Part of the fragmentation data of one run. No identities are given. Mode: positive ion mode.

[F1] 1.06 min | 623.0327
{"peaks": {"540.0059": 100, "623.0312": 84, "477.9883": 37, "558.0165": 35, "475.9926": 25, "393.9717": 20, "455.9891": 20, "413.9786": 15, "415.9723": 14, "541.0108": 12}}

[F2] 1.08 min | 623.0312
{"peaks": {"540.0060": 100, "623.0320": 99, "477.9895": 40, "558.0181": 34, "393.9702": 24, "475.9940": 21, "455.9887": 20, "415.9732": 17, "541.0099": 15, "413.9754": 14}}

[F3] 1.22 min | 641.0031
{"peaks": {"602.0169": 100, "575.0075": 47, "389.1971": 41, "300.1203": 40, "540.0020": 40, "401.0492": 34, "603.0453": 34, "473.0222": 32, "289.0426": 30, "246.9596": 30}}

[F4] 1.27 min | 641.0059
{"peaks": {"602.0316": 100, "540.9933": 25, "583.0439": 22, "455.9772": 22, "445.0506": 20, "255.0193": 18, "374.9148": 18}}

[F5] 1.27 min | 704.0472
{"peaks": {"644.0115": 100, "602.0135": 19, "645.0125": 19, "622.0296": 12, "532.6899": 6, "441.0715": 6, "409.1067": 6, "242.9150": 6, "536.1282": 6, "454.0357": 5}}

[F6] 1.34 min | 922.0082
{"peaks": {"922.0099": 100, "622.0388": 14, "302.1473": 12, "677.9761": 10, "165.9969": 8, "644.0261": 8, "828.7754": 8, "356.0267": 7, "305.1396": 7, "490.1257": 7}}

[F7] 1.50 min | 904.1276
{"peaks": {"644.0108": 100, "283.1045": 92, "284.1026": 21, "705.9763": 18, "645.0044": 12, "210.0936": 12, "302.1118": 9, "622.0195": 9, "761.0792": 9, "320.0463": 8}}

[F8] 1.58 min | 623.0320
{"peaks": {"540.0054": 100, "623.0306": 93, "477.9907": 41, "558.0159": 32, "475.9946": 22, "393.9710": 22, "455.9879": 22, "413.9768": 15, "415.9753": 13, "541.0079": 13}}

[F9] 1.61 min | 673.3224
{"peaks": {"317.1022": 100, "299.0915": 28, "318.1040": 19, "281.0804": 8, "289.1079": 6, "340.1075": 4, "477.2090": 4, "219.1106": 3}}

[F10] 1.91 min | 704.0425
{"peaks": {"644.0145": 100, "250.9054": 11, "645.0304": 10, "507.9425": 10, "443.0061": 9, "602.0350": 8, "210.8466": 7, "271.0192": 7, "622.0082": 7, "359.2083": 7}}

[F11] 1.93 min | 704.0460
{"peaks": {"644.0114": 100, "602.0259": 19, "645.0182": 13, "277.9576": 10, "603.0193": 8, "535.1651": 7, "642.3939": 7, "316.8174": 7, "384.9609": 7, "567.9442": 6}}

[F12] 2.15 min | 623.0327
{"peaks": {"540.0064": 100, "623.0321": 93, "477.9901": 38, "558.0161": 31, "475.9931": 20, "393.9693": 19, "455.9869": 17, "413.9757": 14, "415.9727": 13, "331.9526": 11}}

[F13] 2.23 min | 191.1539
{"peaks": {"191.1542": 100, "150.1104": 13, "134.0958": 10, "145.0785": 6, "147.0916": 6, "161.1011": 5, "146.0818": 4, "120.9660": 4, "121.0812": 4, "137.1041": 4}}

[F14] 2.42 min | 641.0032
{"peaks": {"602.0294": 100, "603.0181": 40, "622.0331": 25, "439.0093": 17, "477.9716": 15, "382.0912": 15, "273.2904": 14, "638.0023": 14, "353.9918": 13, "551.9914": 13}}

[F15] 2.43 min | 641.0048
{"peaks": {"602.0250": 100, "641.0060": 27, "471.0864": 19, "181.1395": 19, "357.0774": 16, "450.1913": 15, "450.9280": 15, "327.7849": 14, "471.4081": 14, "323.0775": 13}}

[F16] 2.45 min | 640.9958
{"peaks": {"602.0162": 100, "622.0265": 16, "320.0046": 16, "603.0231": 14, "539.9911": 12, "254.9815": 11, "329.0996": 11, "374.0821": 11, "637.9548": 11, "384.1198": 11}}

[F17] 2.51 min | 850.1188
{"peaks": {"644.0126": 100, "645.0248": 16, "229.0944": 14, "705.9742": 12, "232.0951": 8, "564.1332": 7, "504.9016": 6, "247.0584": 6, "227.0772": 6, "230.1581": 6}}

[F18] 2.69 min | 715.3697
{"peaks": {"331.1175": 100, "313.1062": 32, "332.1202": 14, "295.0974": 7, "505.2318": 5, "314.1099": 4, "523.2440": 4, "303.1215": 4, "354.1345": 3}}

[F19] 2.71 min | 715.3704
{"peaks": {"331.1172": 100, "313.1065": 34, "332.1203": 17, "295.0958": 14, "303.1193": 6, "505.2255": 5, "314.1115": 4, "354.1294": 3, "336.1274": 3}}

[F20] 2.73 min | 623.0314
{"peaks": {"540.0066": 100, "623.0310": 84, "477.9896": 37, "558.0168": 34, "393.9707": 22, "455.9876": 21, "475.9943": 20, "415.9727": 14, "413.9751": 12, "541.0083": 10}}

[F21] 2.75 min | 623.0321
{"peaks": {"540.0058": 100, "623.0327": 91, "477.9891": 39, "558.0170": 38, "475.9933": 25, "393.9708": 22, "455.9875": 20, "413.9787": 15, "415.9712": 15, "331.9534": 13}}

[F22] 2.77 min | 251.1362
{"peaks": {"211.1448": 100, "206.0841": 24, "212.1485": 18, "183.1449": 17, "114.0876": 13, "187.0834": 11, "155.1557": 10, "135.0865": 10, "201.0582": 10, "138.1255": 9}}

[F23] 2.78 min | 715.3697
{"peaks": {"331.1170": 100, "313.1070": 30, "332.1198": 14, "295.0960": 6, "505.2323": 6, "314.1097": 4, "354.1319": 4, "336.1229": 4, "303.1224": 4, "523.2410": 3}}

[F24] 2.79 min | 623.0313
{"peaks": {"540.0048": 100, "623.0309": 89, "477.9879": 44, "558.0173": 34, "393.9703": 22, "475.9920": 20, "455.9873": 18, "415.9719": 14, "413.9761": 13, "541.0103": 13}}

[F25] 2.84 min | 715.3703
{"peaks": {"331.1164": 100, "313.1068": 30, "332.1210": 13, "295.0972": 9, "505.2347": 5, "303.1249": 4, "314.1117": 4, "523.2419": 4, "333.1180": 3}}

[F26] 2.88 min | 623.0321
{"peaks": {"540.0057": 100, "623.0310": 98, "477.9890": 38, "558.0159": 36, "475.9926": 27, "393.9717": 23, "455.9887": 21, "413.9761": 16, "415.9716": 12, "331.9527": 12}}

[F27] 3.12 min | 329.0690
{"peaks": {"229.0369": 100, "164.9986": 63, "130.0636": 50, "237.0375": 35, "187.0287": 28, "169.0192": 25, "211.0262": 23, "198.0960": 21, "179.0842": 21, "208.9859": 18}}

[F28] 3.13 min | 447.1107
{"peaks": {"229.0376": 100, "329.0689": 37, "211.0282": 20, "230.0413": 10, "247.0499": 10, "187.0269": 7, "330.0766": 7, "311.0621": 6, "193.0135": 5, "175.0055": 5}}

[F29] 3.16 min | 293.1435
{"peaks": {"293.1419": 100, "271.1297": 78, "277.0935": 60, "207.0534": 56, "273.1572": 44, "233.0718": 43, "180.0680": 37, "181.0357": 34, "229.0358": 33, "218.0971": 32}}

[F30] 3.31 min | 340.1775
{"peaks": {"321.1851": 100, "338.1392": 91, "203.0830": 81, "266.1411": 66, "177.0578": 63, "218.1537": 62, "193.0414": 58, "279.1057": 56, "161.0190": 55, "323.2013": 55}}

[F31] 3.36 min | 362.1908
{"peaks": {"245.0701": 100, "263.0760": 82, "362.1914": 50, "147.0389": 38, "360.1850": 37, "227.0548": 31, "230.1210": 30, "360.1420": 28, "229.0399": 28, "190.0912": 27}}

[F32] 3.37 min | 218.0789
{"peaks": {"174.0788": 100, "175.0838": 18, "202.1123": 16, "191.0822": 10, "176.0938": 10, "173.0760": 8, "201.1045": 7, "145.0768": 5, "158.0917": 5, "193.0725": 5}}

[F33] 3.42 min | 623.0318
{"peaks": {"540.0063": 100, "623.0317": 92, "477.9899": 37, "558.0180": 28, "393.9705": 21, "475.9937": 20, "455.9872": 19, "415.9722": 15, "413.9773": 14, "331.9541": 12}}

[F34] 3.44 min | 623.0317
{"peaks": {"540.0063": 100, "623.0325": 85, "477.9896": 40, "558.0176": 35, "475.9954": 24, "393.9700": 24, "455.9871": 20, "413.9753": 17, "415.9721": 17, "331.9554": 12}}

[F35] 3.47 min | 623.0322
{"peaks": {"540.0062": 100, "623.0310": 77, "477.9897": 43, "558.0158": 34, "393.9694": 25, "475.9939": 25, "455.9877": 19, "413.9781": 15, "415.9728": 14, "541.0076": 11}}

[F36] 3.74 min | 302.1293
{"peaks": {"302.1281": 100, "287.1067": 24, "288.1078": 4, "286.0979": 4, "130.0622": 3, "230.0824": 3, "300.1108": 3, "198.0975": 2, "260.1151": 2, "185.0698": 2}}

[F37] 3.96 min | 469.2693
{"peaks": {"215.1279": 100, "216.1322": 14, "245.0939": 12, "262.1227": 11, "209.1152": 11, "140.0692": 10, "236.0927": 10, "265.1668": 10, "247.1447": 10, "179.1671": 10}}

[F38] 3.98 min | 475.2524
{"peaks": {"475.2496": 100, "415.2326": 17, "339.2169": 10, "207.1057": 6, "133.0891": 5, "109.0802": 5, "231.0687": 5, "324.6531": 5, "209.1286": 5, "219.0970": 4}}

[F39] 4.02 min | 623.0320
{"peaks": {"540.0053": 100, "623.0301": 85, "477.9887": 39, "558.0151": 34, "393.9706": 27, "475.9934": 24, "455.9870": 22, "415.9730": 16, "413.9773": 16, "331.9548": 13}}

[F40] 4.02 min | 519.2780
{"peaks": {"519.2797": 100, "133.0844": 5, "177.1120": 3, "394.2073": 2, "479.2440": 2, "96.0555": 2, "319.1117": 2, "284.0940": 2, "306.1337": 2, "247.0475": 2}}

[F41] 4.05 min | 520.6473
{"peaks": {"241.0394": 100, "274.0386": 92, "322.1485": 92, "276.1110": 62, "318.1227": 61, "135.0444": 54, "422.0917": 54, "131.0688": 52, "265.0878": 52, "292.0576": 51}}

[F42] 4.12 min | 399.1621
{"peaks": {"227.0881": 100, "399.1612": 90, "313.1277": 56, "299.1114": 49, "295.1147": 47, "281.1011": 43, "133.9669": 37, "209.0798": 37, "349.1986": 27, "126.0936": 24}}

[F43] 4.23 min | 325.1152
{"peaks": {"188.0703": 100, "121.0275": 59, "159.0913": 47, "146.0594": 41, "144.0788": 16, "132.0789": 15, "170.0584": 12, "130.0631": 10, "189.0719": 9, "160.0933": 8}}

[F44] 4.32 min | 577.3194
{"peaks": {"577.3180": 100, "147.0805": 5, "192.1082": 4, "253.0969": 4, "363.0035": 4, "120.0780": 4, "229.1541": 4, "445.1561": 4, "251.1405": 4, "292.0774": 4}}

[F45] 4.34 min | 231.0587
{"peaks": {"144.0421": 100, "211.0850": 10, "152.0683": 8, "148.0818": 8, "184.1861": 7, "178.0710": 7, "161.0948": 6, "147.0266": 6, "176.0668": 6, "110.0634": 5}}

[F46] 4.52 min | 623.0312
{"peaks": {"540.0066": 100, "623.0324": 83, "477.9898": 37, "558.0173": 32, "475.9944": 25, "393.9714": 21, "455.9872": 20, "415.9735": 14, "413.9768": 13, "331.9531": 11}}

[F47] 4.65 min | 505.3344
{"peaks": {"505.3350": 100, "233.1202": 5, "265.1299": 5, "228.0979": 5, "395.1513": 5, "321.1231": 5, "137.0583": 5, "216.1010": 5, "283.1060": 5, "146.0937": 4}}

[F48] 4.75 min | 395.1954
{"peaks": {"237.1615": 100, "140.1090": 19, "209.1609": 15, "259.1444": 8, "276.1295": 6, "102.0643": 6, "240.1046": 6, "220.0561": 6, "288.0965": 6, "163.0904": 6}}

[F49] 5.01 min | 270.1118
{"peaks": {"182.0962": 100, "180.0793": 23, "165.0681": 22, "210.0930": 16, "183.0949": 15, "242.1161": 9, "167.0721": 8, "181.0856": 7, "141.0710": 6, "148.1075": 5}}

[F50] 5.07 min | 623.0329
{"peaks": {"540.0038": 100, "623.0286": 91, "477.9882": 48, "558.0164": 36, "393.9700": 29, "475.9924": 25, "455.9858": 24, "413.9752": 16, "415.9713": 15, "331.9536": 14}}

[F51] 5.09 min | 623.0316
{"peaks": {"540.0060": 100, "623.0332": 71, "477.9894": 38, "558.0176": 36, "393.9688": 25, "475.9939": 22, "455.9868": 20, "413.9785": 15, "415.9714": 14, "541.0071": 13}}

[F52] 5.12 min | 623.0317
{"peaks": {"540.0046": 100, "623.0300": 88, "477.9894": 45, "558.0159": 37, "393.9708": 24, "475.9921": 22, "455.9875": 20, "415.9697": 14, "413.9768": 14, "331.9520": 12}}

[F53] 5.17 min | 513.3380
{"peaks": {"513.3387": 100, "171.1383": 65, "258.0858": 7, "192.1068": 6, "367.1444": 6, "345.1500": 6, "145.0455": 5, "258.1298": 5, "413.9445": 5, "493.2370": 5}}

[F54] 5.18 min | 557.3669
{"peaks": {"557.3652": 100, "171.1391": 18, "555.3350": 4, "211.1274": 3, "121.0994": 3, "179.0742": 3, "181.0207": 3, "268.0316": 3, "541.2132": 3, "511.0773": 3}}

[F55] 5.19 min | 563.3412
{"peaks": {"563.3405": 100, "323.2574": 33, "530.2222": 5, "134.0857": 5, "284.1265": 4, "141.9581": 4, "312.9708": 4, "163.0683": 4, "354.1159": 4, "440.1226": 4}}

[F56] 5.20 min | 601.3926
{"peaks": {"601.3914": 100, "171.1374": 12, "323.2524": 5, "172.1438": 3, "117.0962": 2, "158.0802": 2, "344.1583": 2, "223.1788": 2, "305.2605": 2, "126.0534": 2}}

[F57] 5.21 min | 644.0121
{"peaks": {"323.2589": 100, "171.1380": 64, "324.2641": 36, "644.0126": 28, "309.0857": 17, "540.0062": 16, "325.2630": 16, "394.1824": 10, "641.3995": 10, "266.1420": 10}}

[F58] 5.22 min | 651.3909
{"peaks": {"323.2596": 100, "651.3931": 38, "324.2599": 32, "137.1334": 6, "171.1459": 6, "251.2039": 5, "369.1548": 5, "649.4282": 5, "181.1264": 5, "183.0810": 5}}

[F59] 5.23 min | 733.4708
{"peaks": {"733.4719": 100, "323.2545": 11, "171.1400": 3, "325.2660": 2, "324.2544": 2, "279.2375": 2, "730.4464": 2, "602.0070": 1, "330.1667": 1, "321.2552": 1}}

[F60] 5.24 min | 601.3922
{"peaks": {"601.3912": 100, "323.2595": 15, "186.0527": 4, "250.0841": 3, "279.1523": 3, "209.1330": 3, "200.1275": 3, "363.1281": 3, "105.0342": 2, "189.0894": 2}}

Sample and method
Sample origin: Actinomycetes
Study: T ISH SEVEN STRAIN MODELLING
